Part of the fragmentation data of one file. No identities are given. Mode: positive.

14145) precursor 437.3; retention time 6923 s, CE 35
mz,intensity
303.2,100

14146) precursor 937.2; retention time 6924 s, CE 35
mz,intensity
924.8,14
923.3,72
922.2,29
921.2,52
920.1,7
919.4,100
917.0,41
875.5,6
874.5,30
868.1,10
865.7,12
862.5,10
852.6,11
844.1,7
827.7,9
794.8,9
781.1,19
765.7,18
763.0,8
758.9,11
715.3,12
671.3,7
661.0,11
652.5,11
641.0,6
591.6,11
522.1,8
442.3,13

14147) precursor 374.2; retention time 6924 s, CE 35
mz,intensity
374.0,100
364.9,32
362.1,16
358.0,24
356.1,90
355.1,40
351.0,86
350.3,43
334.2,18
332.5,29
330.1,52
328.9,20
318.3,18
316.4,15
315.4,18
314.1,40
306.3,19
303.9,17
301.9,31
298.2,28
297.4,16
286.3,18
284.1,20
263.9,26
260.0,34
258.1,23
243.9,20
220.0,20

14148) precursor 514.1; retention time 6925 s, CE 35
mz,intensity
504.9,5
496.2,6
495.3,8
469.6,4
468.3,8
454.0,4
438.1,6
396.2,4
386.9,8
382.0,6
380.0,100
369.9,5
363.2,4
333.9,38
324.2,5
316.2,4
304.1,17
297.1,11
290.0,7
286.1,4
278.1,6
274.0,21
262.1,5
261.2,5
260.1,8
248.1,13
206.0,20
199.9,4

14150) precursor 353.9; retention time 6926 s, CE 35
mz,intensity
353.9,13
345.0,16
342.8,10
341.6,7
338.1,8
337.4,9
336.2,30
335.4,100
329.9,19
328.2,10
327.3,16
313.7,7
312.7,32
310.1,18
308.5,12
297.1,9
296.3,10
293.8,14
283.1,38
282.1,33
279.2,17
271.2,15
264.1,9
249.9,9
240.7,9
207.1,11
180.8,8
119.1,12

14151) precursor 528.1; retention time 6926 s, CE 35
mz,intensity
518.5,9
511.3,6
510.2,12
509.1,7
485.6,4
484.6,5
483.6,5
468.2,100
467.4,11
462.4,4
460.3,4
451.4,4
408.2,7
394.1,82
393.0,6
392.1,4
384.1,5
383.1,3
382.2,5
364.1,5
362.0,7
344.0,4
333.9,17
333.0,3
324.1,8
259.8,9
258.1,4
229.7,5

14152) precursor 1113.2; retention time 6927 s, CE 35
mz,intensity
1111.2,19
1068.3,20
1048.7,27
1047.7,26
1045.7,42
998.1,23
988.9,18
966.6,27
959.8,43
958.8,100
954.2,26
953.1,49
951.3,45
948.1,19
947.0,18
933.8,21
932.7,51
878.4,20
877.3,38
848.6,19
836.7,36
779.5,19
778.3,41
760.9,19
759.6,21
758.6,29
663.4,22
550.5,19

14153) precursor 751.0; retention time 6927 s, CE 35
mz,intensity
741.7,12
738.8,23
733.2,52
665.7,100
662.5,12
661.5,36
657.0,7
622.2,22
565.6,41
508.4,26
486.4,8
485.3,41
476.4,8
475.4,57
469.2,9
468.3,38
467.2,30
457.2,10
450.3,15
440.3,17
422.4,13
388.4,9
371.3,11
355.4,7
354.2,19
353.2,24
325.2,8
260.2,9

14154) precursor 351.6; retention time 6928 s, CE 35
mz,intensity
345.9,9
345.1,11
342.1,11
341.0,19
334.1,25
333.3,60
332.6,12
327.8,100
326.1,13
324.8,16
323.6,10
322.9,14
310.1,27
309.4,10
308.3,21
307.2,32
294.9,22
293.0,10
291.1,11
289.9,13
282.2,21
280.8,12
277.1,27
274.9,54
273.0,26
193.2,15
179.0,10
105.0,16

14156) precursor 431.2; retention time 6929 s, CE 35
mz,intensity
430.9,10
421.8,19
414.3,7
413.3,87
412.4,16
407.8,20
406.0,10
403.1,9
390.2,22
387.0,11
385.9,8
371.0,26
370.2,10
367.2,11
363.5,20
360.7,42
359.9,31
358.6,28
343.1,48
342.2,23
341.2,13
320.9,100
320.2,10
318.8,62
311.2,11
310.2,18
309.2,7
208.9,16

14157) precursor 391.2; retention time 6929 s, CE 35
mz,intensity
389.7,35
385.2,36
382.7,29
381.7,26
377.3,25
373.5,74
370.8,29
367.6,98
365.8,40
363.0,28
350.7,31
349.9,65
348.9,25
346.9,100
346.1,50
340.0,24
337.0,26
334.9,27
329.5,31
319.2,40
318.0,66
317.0,62
314.7,36
312.7,24
301.0,24
275.1,24
267.2,34
263.3,24

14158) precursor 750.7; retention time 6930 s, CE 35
mz,intensity
738.7,30
735.3,15
734.4,14
733.1,45
732.2,13
730.9,16
665.6,100
662.4,18
661.5,56
657.1,15
622.3,19
565.5,52
508.5,16
485.3,54
476.3,11
475.4,69
468.2,28
467.3,39
457.4,12
450.4,11
440.4,18
422.3,20
388.4,10
354.2,31
353.0,17
315.4,13
308.2,11
260.3,10

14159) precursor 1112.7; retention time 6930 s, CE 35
mz,intensity
1096.8,89
1068.1,51
1050.5,28
1049.4,80
1045.7,95
1032.3,49
1031.4,26
999.6,51
998.6,38
991.5,29
990.7,34
966.5,31
959.6,69
958.6,70
953.2,26
951.6,50
933.8,29
932.5,42
902.9,23
890.3,32
878.3,25
877.5,24
814.3,27
778.4,86
758.7,69
664.5,23
663.3,100
550.3,23

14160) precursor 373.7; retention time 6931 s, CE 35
mz,intensity
364.1,21
357.1,100
356.3,23
355.2,50
353.2,10
351.1,13
349.9,21
345.7,12
344.9,12
332.8,9
331.7,33
328.6,13
317.0,20
316.2,14
314.8,11
314.1,26
313.1,22
311.2,21
309.1,17
300.0,10
299.1,22
293.0,10
285.0,9
246.0,11
235.2,10
227.1,9
200.8,9
186.9,34

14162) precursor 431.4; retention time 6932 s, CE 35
mz,intensity
420.9,5
419.0,5
415.4,6
414.1,20
413.1,55
411.1,6
408.6,8
407.6,7
389.9,7
389.1,8
386.3,12
376.1,8
373.1,5
370.9,9
360.8,32
360.1,18
359.1,7
358.2,6
357.2,11
343.0,23
341.7,12
340.8,5
321.0,100
319.0,37
311.2,8
290.5,6
211.0,6
208.9,12

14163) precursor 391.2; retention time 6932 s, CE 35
mz,intensity
390.9,90
387.7,20
381.7,20
380.8,20
377.8,22
376.8,30
373.7,50
372.9,100
371.6,29
367.8,80
366.1,50
363.6,37
350.2,38
346.9,73
346.1,37
331.2,27
327.0,45
319.1,89
317.0,59
314.6,38
308.5,31
305.0,27
301.0,26
277.0,21
257.1,22
246.3,20
219.2,22
148.8,25

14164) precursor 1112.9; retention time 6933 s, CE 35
mz,intensity
1098.8,17
1097.0,14
1096.3,23
1094.8,12
1050.0,12
1045.7,44
1035.7,20
997.5,16
991.6,16
990.3,13
966.6,12
959.7,41
958.9,100
953.1,37
951.8,26
951.1,23
933.8,24
932.8,27
878.7,12
877.5,15
845.7,18
837.4,13
836.7,30
778.5,28
758.7,27
663.3,15
550.4,30
436.3,12

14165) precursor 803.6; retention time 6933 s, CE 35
mz,intensity
803.8,27
795.2,20
794.0,34
791.8,22
788.5,100
786.5,10
785.5,7
781.3,10
759.5,38
739.9,9
724.9,8
721.3,26
715.2,7
688.5,5
668.6,6
662.7,10
646.5,15
645.5,16
635.5,6
603.3,6
592.5,9
576.2,8
564.7,6
553.6,13
534.5,10
440.1,11
342.3,9
310.2,6

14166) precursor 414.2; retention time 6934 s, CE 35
mz,intensity
414.0,67
405.0,28
397.3,56
396.3,100
395.5,34
390.4,27
386.1,43
376.1,19
372.9,17
370.9,34
369.9,48
369.0,18
358.9,16
358.0,36
355.7,21
353.6,30
352.9,27
351.9,99
350.1,27
342.9,18
342.2,18
341.0,27
339.8,18
310.0,19
301.1,94
279.9,20
271.1,16
226.1,23

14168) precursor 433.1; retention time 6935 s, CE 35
mz,intensity
432.7,11
425.8,4
421.5,5
415.3,100
414.6,28
407.8,6
392.3,8
390.2,11
388.8,9
381.7,6
375.4,7
374.4,10
372.1,9
365.7,6
360.3,6
358.8,6
356.6,6
353.0,6
324.6,4
322.9,77
320.9,67
319.1,13
297.2,5
275.0,11
253.1,6
231.1,5
223.3,6
211.0,5

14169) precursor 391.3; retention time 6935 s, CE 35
mz,intensity
386.0,28
385.0,37
381.5,48
380.8,23
374.0,24
373.2,100
372.1,33
370.9,29
367.3,39
365.9,28
363.1,35
350.9,23
350.1,72
349.0,22
348.0,28
346.9,47
345.9,47
334.1,23
327.1,22
323.9,34
322.9,21
319.1,54
316.8,35
301.2,25
271.1,30
211.1,30
209.2,23
148.9,41

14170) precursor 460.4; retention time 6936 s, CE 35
mz,intensity
442.1,8
416.1,3
415.2,100
397.3,4
295.2,6
281.2,3

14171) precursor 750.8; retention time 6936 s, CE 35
mz,intensity
741.5,10
738.8,15
733.9,14
733.1,18
732.5,13
665.7,100
662.4,11
661.6,36
656.8,6
622.2,27
565.6,50
508.5,19
486.4,6
485.3,40
476.5,7
475.4,45
468.3,22
467.3,25
450.4,8
440.3,14
422.3,16
371.5,11
370.7,6
355.3,8
354.2,17
353.1,24
315.0,7
240.2,8

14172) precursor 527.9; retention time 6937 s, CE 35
mz,intensity
528.0,7
518.3,8
516.7,7
513.0,12
511.4,18
510.3,24
509.4,38
487.2,8
486.3,12
485.5,11
484.6,12
483.4,8
469.3,10
468.2,100
467.0,18
462.8,7
455.4,8
410.1,8
409.1,7
407.1,7
393.9,74
391.6,7
384.0,7
383.2,14
381.9,10
324.3,10
308.0,7
282.0,7

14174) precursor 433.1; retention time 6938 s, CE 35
mz,intensity
430.6,6
415.2,100
414.5,40
410.1,7
392.2,10
389.8,20
387.3,5
377.2,6
372.4,11
362.6,7
360.9,5
358.9,7
354.9,5
347.1,5
345.3,10
322.9,56
321.0,63
318.9,6
316.5,8
310.2,7
293.0,6
290.9,5
277.8,7
275.2,7
261.1,5
211.0,20
208.9,7
174.9,10

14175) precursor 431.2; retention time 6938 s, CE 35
mz,intensity
422.1,7
420.0,6
414.1,6
413.2,64
412.4,12
407.9,9
403.1,8
390.0,16
386.1,7
370.4,13
368.2,7
367.0,5
363.9,5
360.8,44
359.9,12
358.9,10
358.2,8
355.3,7
343.3,10
342.6,21
340.6,6
321.9,6
321.0,100
318.9,44
311.2,10
310.2,19
210.9,7
208.9,23

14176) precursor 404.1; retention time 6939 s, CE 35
mz,intensity
404.0,44
395.9,48
394.9,19
392.0,19
390.2,11
386.2,100
385.1,66
380.9,13
377.4,20
362.9,13
360.9,14
360.0,18
359.2,21
351.4,12
347.4,18
343.1,53
337.1,12
332.0,11
331.0,13
330.1,39
329.1,23
315.0,12
299.7,11
287.8,21
283.2,21
269.9,13
261.8,14
260.0,22

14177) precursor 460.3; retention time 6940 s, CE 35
mz,intensity
442.2,10
415.2,100
397.4,5
383.5,3
295.1,6

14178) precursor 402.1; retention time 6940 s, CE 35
mz,intensity
394.4,16
393.3,14
385.7,17
384.1,100
383.3,93
381.2,14
378.7,52
362.0,19
361.1,15
360.3,23
358.4,32
357.2,15
346.0,20
343.0,14
342.2,25
341.4,15
340.1,14
337.4,15
329.7,14
327.3,17
326.0,13
323.3,17
313.1,23
310.1,15
309.1,30
285.3,14
284.4,20
273.7,18

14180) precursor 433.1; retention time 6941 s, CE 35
mz,intensity
432.8,7
429.2,7
423.7,6
421.6,7
420.9,4
418.2,7
416.2,6
415.2,89
414.3,7
409.6,10
407.5,6
406.6,5
404.5,5
389.0,10
372.1,10
363.0,6
357.9,4
343.1,7
322.9,85
320.8,100
318.8,17
305.2,9
275.0,8
232.2,4
231.2,5
210.9,21
208.9,12
175.0,7

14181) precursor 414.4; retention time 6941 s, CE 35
mz,intensity
399.4,10
397.1,59
396.2,86
391.0,14
386.1,25
375.9,17
373.1,13
371.0,22
369.9,26
369.2,11
360.1,11
358.0,13
354.4,16
352.1,34
350.1,18
344.9,100
342.8,16
341.7,10
340.0,11
336.1,15
327.1,42
325.7,14
302.2,14
288.0,13
280.3,10
244.0,11
226.1,15
225.0,11

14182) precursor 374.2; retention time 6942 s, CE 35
mz,intensity
374.1,33
366.0,18
363.7,17
362.0,26
357.2,20
356.2,100
355.4,33
350.8,72
350.1,27
346.3,29
333.0,33
331.9,26
331.0,17
329.9,43
328.9,17
320.2,14
318.0,17
316.1,21
314.2,49
306.7,40
301.5,16
300.3,28
298.1,22
296.1,14
284.4,19
261.1,17
244.0,14
233.9,23

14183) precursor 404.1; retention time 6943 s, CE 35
mz,intensity
403.8,58
398.8,20
395.2,29
386.4,100
385.2,56
380.6,25
377.8,18
376.7,17
375.7,18
362.8,26
361.7,23
359.7,15
358.7,28
348.1,19
345.4,23
344.3,18
343.1,15
339.9,16
332.1,19
330.4,19
329.7,15
314.3,23
312.7,15
290.4,15
288.1,27
269.9,28
260.3,42
255.3,15

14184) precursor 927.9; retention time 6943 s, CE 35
mz,intensity
914.5,45
909.3,45
868.6,35
858.2,100
845.3,56
835.7,21
814.4,38
812.6,60
811.6,57
791.4,45
784.5,21
761.9,63
760.6,21
758.6,51
717.5,10
711.0,69
697.5,19
693.6,11
547.8,8
546.4,13
440.3,15
423.4,82
368.3,11
303.9,22

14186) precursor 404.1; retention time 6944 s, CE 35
mz,intensity
403.9,92
400.8,25
395.2,33
387.5,31
386.3,100
385.5,60
380.6,23
375.7,15
362.9,45
361.2,15
359.9,18
359.0,28
349.5,15
346.9,14
345.6,35
344.3,17
340.5,16
339.6,20
336.8,26
333.5,22
330.0,16
314.1,31
294.0,16
287.9,23
285.9,23
284.2,15
260.3,57
145.0,21

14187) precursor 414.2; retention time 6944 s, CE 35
mz,intensity
398.9,16
397.2,64
396.4,100
395.6,29
390.9,48
390.0,15
385.9,42
372.9,40
371.8,20
371.0,40
370.0,16
358.0,49
354.1,15
353.1,21
352.2,51
351.3,16
350.0,42
344.8,25
342.2,17
341.1,16
340.1,24
326.1,21
301.2,99
298.2,16
286.1,18
280.0,17
225.9,15
188.9,15

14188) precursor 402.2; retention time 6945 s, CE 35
mz,intensity
402.1,32
395.1,21
392.1,17
386.7,26
385.3,14
384.2,60
383.3,49
382.4,18
378.8,100
374.2,23
366.7,17
360.8,37
358.0,47
344.2,22
342.9,17
342.1,47
338.5,19
334.6,19
328.7,18
327.6,28
314.1,14
312.3,16
308.9,19
286.0,35
267.9,24
262.1,15
247.0,27
234.0,16

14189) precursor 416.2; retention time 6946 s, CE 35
mz,intensity
398.2,9
397.2,3
392.6,4
370.2,3
352.3,5
345.1,3
296.1,11
295.1,31
280.1,3
279.1,7
278.1,7
276.9,13
259.1,5
251.2,3
248.1,4
247.0,6
227.1,5
151.1,5
133.9,5
132.9,16
126.9,10
120.0,30
118.8,100

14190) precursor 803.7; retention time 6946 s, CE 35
mz,intensity
793.1,100
791.5,75
788.6,29
786.6,12
785.3,62
783.6,84
766.2,50
751.4,18
748.1,18
743.1,82
740.9,27
728.5,85
690.8,19
689.4,26
671.5,25
670.0,74
604.8,48
588.1,25
585.9,12
560.8,34
530.9,35
527.2,27
505.4,16
481.6,15
473.1,21
387.5,20
290.1,13
246.3,27

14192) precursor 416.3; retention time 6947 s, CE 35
mz,intensity
399.2,3
398.2,9
397.2,4
392.8,3
387.2,4
371.5,4
370.0,4
369.0,4
352.3,6
351.3,8
345.9,4
296.0,23
295.0,27
280.2,3
279.1,5
278.2,8
277.0,9
259.1,4
247.1,3
228.0,4
227.0,5
151.1,5
133.9,4
132.8,14
126.8,9
119.9,38
118.9,100

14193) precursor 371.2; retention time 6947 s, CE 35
mz,intensity
362.5,31
361.6,44
358.9,16
356.3,15
355.1,100
354.5,17
353.4,85
352.6,45
351.4,13
347.7,84
345.0,20
343.1,16
332.7,17
330.1,18
329.1,17
328.0,16
327.2,22
315.0,31
312.9,16
311.3,25
310.2,10
304.1,10
300.2,10
298.9,23
298.0,12
280.8,13
258.8,13
253.9,9

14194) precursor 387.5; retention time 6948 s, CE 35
mz,intensity
369.1,5
331.3,100

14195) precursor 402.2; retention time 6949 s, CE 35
mz,intensity
400.2,21
394.4,20
392.9,28
386.2,24
384.3,100
383.6,74
379.1,44
378.5,23
374.2,25
361.1,46
359.1,19
358.1,28
357.4,28
344.4,19
341.8,46
334.9,17
328.1,18
317.9,20
312.0,19
310.2,20
309.0,18
293.8,22
286.0,31
284.1,21
274.5,32
261.5,24
244.1,17
202.0,21

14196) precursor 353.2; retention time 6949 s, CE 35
mz,intensity
353.6,11
351.1,9
348.2,9
347.4,18
344.0,17
341.5,8
337.1,34
336.1,10
335.1,68
333.5,15
329.8,100
326.6,16
313.0,11
312.0,32
310.9,9
309.9,14
308.9,20
298.2,8
297.2,10
293.1,6
283.3,44
282.3,28
279.0,11
277.2,15
275.0,20
259.1,6
217.0,14
184.7,7

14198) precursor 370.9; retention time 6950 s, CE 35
mz,intensity
371.0,18
362.4,9
361.6,9
355.1,21
353.2,50
352.3,100
351.5,11
350.1,9
347.8,23
346.9,19
342.8,26
329.2,15
328.1,19
327.1,27
326.3,12
315.2,12
313.9,9
311.1,11
310.1,30
306.9,10
300.2,8
296.2,23
295.1,14
293.2,10
285.2,13
283.2,8
281.9,15
226.9,9

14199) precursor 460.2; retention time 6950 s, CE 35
mz,intensity
450.7,5
442.2,15
436.6,3
417.3,4
416.4,3
415.3,100
397.2,9
387.7,3
386.0,4
378.1,4
295.3,8

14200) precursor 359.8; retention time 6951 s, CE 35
mz,intensity
360.0,98
357.2,30
343.2,25
342.0,84
341.2,100
335.8,98
317.9,45
317.1,37
316.0,36
315.1,33
314.4,31
303.2,52
300.9,42
299.5,48
298.7,34
296.2,32
288.9,67
285.0,41
277.1,26
271.1,44
268.9,25
255.2,24
244.1,26
238.1,29
234.0,52
231.2,24
226.1,31
187.9,41

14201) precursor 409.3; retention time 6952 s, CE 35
mz,intensity
409.2,48
403.6,26
397.8,11
391.1,100
390.4,33
385.7,74
384.6,24
380.8,18
380.2,12
368.2,24
367.5,34
366.2,18
365.1,15
352.7,34
350.3,14
345.3,11
336.6,16
332.9,17
319.7,12
318.9,58
318.3,38
315.1,11
299.0,15
294.1,33
291.1,11
288.9,18
273.3,15
188.0,11

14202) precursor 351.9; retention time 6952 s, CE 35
mz,intensity
351.7,28
342.0,10
334.2,22
333.3,49
328.6,9
327.9,15
324.1,8
310.2,28
309.0,6
308.1,21
307.0,10
297.5,5
295.8,9
294.1,9
292.4,6
291.6,8
289.9,6
284.5,6
282.2,100
279.9,7
279.2,7
277.2,24
267.2,6
263.7,5
262.2,9
244.2,6
236.0,6
234.1,7

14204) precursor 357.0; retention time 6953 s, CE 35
mz,intensity
356.7,48
354.6,13
339.2,64
338.3,63
334.0,21
332.9,17
331.4,10
319.9,9
313.8,11
313.0,13
303.8,10
301.1,19
300.2,19
297.1,17
296.0,28
293.2,10
287.0,100
285.9,27
285.0,31
282.3,10
278.1,11
271.0,9
270.1,16
269.1,19
268.1,14
267.1,12
265.4,11
230.9,10

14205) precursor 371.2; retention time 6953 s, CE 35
mz,intensity
371.0,37
368.9,12
356.1,10
355.1,64
354.3,10
353.3,100
352.7,18
351.3,11
347.9,48
345.1,14
341.3,11
332.8,10
330.0,10
329.3,13
328.2,15
327.1,44
316.4,10
314.9,32
311.2,11
296.9,11
296.3,10
283.9,19
283.3,12
261.1,10
258.9,21
243.3,13
241.0,11
235.1,11
